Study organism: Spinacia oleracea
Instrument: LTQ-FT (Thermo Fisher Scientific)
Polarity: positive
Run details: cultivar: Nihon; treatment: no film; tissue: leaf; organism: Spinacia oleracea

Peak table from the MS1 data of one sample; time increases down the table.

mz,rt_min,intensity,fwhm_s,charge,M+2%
614.276,22.48,1.9e4,8,-,-
789.776,22.48,1.5e4,8,-,-
502.593,22.48,1.3e4,10,-,-
921.401,22.48,1.1e4,12,-,-
1382.071,22.48,1.1e4,6,-,-
394.896,22.48,1.1e4,18,-,-
460.710,22.48,1.0e4,16,-,-
469.354,22.54,1.3e4,49,-,-
502.562,22.54,1.0e4,18,-,-
812.420,22.54,9.8e3,36,-,-
266.233,22.54,8.2e3,27,-,-
460.697,22.58,1.4e4,14,-,-
502.578,22.58,1.4e4,14,-,-
551.353,22.58,1.2e4,26,2,-
368.560,22.58,1.1e4,18,-,-
381.036,22.58,9.4e3,24,-,-
394.888,22.61,1.6e4,40,-,-
807.939,22.61,1.3e4,10,-,-
847.232,22.64,2.6e4,10,1,-
691.027,22.64,2.0e4,6,-,-
614.249,22.64,1.9e4,10,-,-
394.885,22.64,1.4e4,47,-,-
1382.019,22.64,1.3e4,14,-,-
502.570,22.64,1.1e4,22,-,-
425.250,22.64,9.6e3,6,-,-
368.555,22.64,8.5e3,18,-,-
691.041,22.68,2.5e4,14,-,-
552.836,22.68,2.0e4,14,-,-
789.758,22.68,1.9e4,16,-,-
1105.643,22.68,1.3e4,14,-,-
350.117,22.71,2.2e4,20,-,-
611.162,22.71,9.3e3,11,-,-
540.947,22.74,2.8e4,25,-,-
789.784,22.74,1.5e4,11,-,-
520.277,22.77,1.9e4,7,-,-
552.845,22.80,2.2e4,14,-,-
932.321,22.80,8.0e3,13,-,-
1057.471,22.83,1.6e4,9,2,-
394.892,22.83,1.6e4,13,-,-
502.582,22.83,1.4e4,24,-,-
685.162,22.83,1.4e4,7,-,-
425.264,22.83,1.4e4,24,-,-
460.702,22.83,1.4e4,28,-,-
495.089,22.83,1.4e4,9,-,-
248.058,22.83,1.2e4,7,-,-
309.998,22.83,1.0e4,27,-,-
368.563,22.83,1.0e4,31,-,-
1103.392,22.86,3.2e4,9,1,-
247.560,22.86,2.9e4,9,-,-
691.052,22.86,2.7e4,12,-,-
614.272,22.86,2.5e4,16,-,-
641.173,22.86,1.7e4,7,-,-
502.589,22.86,1.6e4,14,-,-
1382.067,22.86,1.5e4,20,-,-
460.708,22.86,1.5e4,14,-,-
394.895,22.86,1.5e4,14,-,-
425.269,22.86,1.5e4,14,-,-
345.532,22.86,7.9e3,22,-,-
552.852,22.89,2.1e4,16,-,-
1105.661,22.89,1.4e4,12,-,-
368.569,22.89,1.2e4,12,-,-
691.067,22.92,2.5e4,20,-,-
236.184,22.92,2.1e4,16,-,-
614.286,22.92,2.0e4,7,-,-
552.861,22.92,1.8e4,14,-,-
609.219,22.92,1.7e4,9,-,-
935.248,22.92,1.6e4,7,-,-
502.599,22.92,1.4e4,7,-,-
267.739,22.92,1.3e4,11,-,-
460.717,22.92,1.2e4,7,-,-
803.234,22.92,1.2e4,7,-,-
803.150,22.92,8.6e3,15,1,-
614.261,22.95,2.4e4,11,-,-
267.741,22.95,2.1e4,9,-,-
490.229,22.95,1.9e4,7,-,-
401.610,22.95,1.3e4,11,2,-
695.295,22.98,1.1e4,8,-,-
936.460,22.98,9.7e3,9,-,-
522.249,22.98,9.3e3,11,-,-
460.684,22.98,8.7e3,28,-,-
1211.516,22.98,8.2e3,8,2,-
492.245,23.01,2.7e4,10,-,-
699.178,23.01,1.4e4,8,-,-
1411.481,23.01,9.6e3,11,1,-
614.225,23.05,1.7e4,6,-,-
552.803,23.05,1.5e4,14,-,-
308.001,23.05,1.2e4,32,-,-
394.866,23.05,1.2e4,10,-,-
502.551,23.05,1.1e4,11,-,-
460.673,23.05,1.0e4,11,-,-
381.036,23.05,8.1e3,16,-,-
425.093,23.08,2.0e4,8,-,-
650.267,23.08,1.8e4,11,-,-
614.236,23.08,9.8e3,16,-,-
633.241,23.12,2.3e4,14,1,-
700.950,23.12,2.3e4,8,2,-
1441.497,23.12,1.2e4,10,1,-
460.694,23.12,1.2e4,22,-,-
860.674,23.12,8.3e3,8,-,-
416.615,23.15,3.1e4,8,-,-
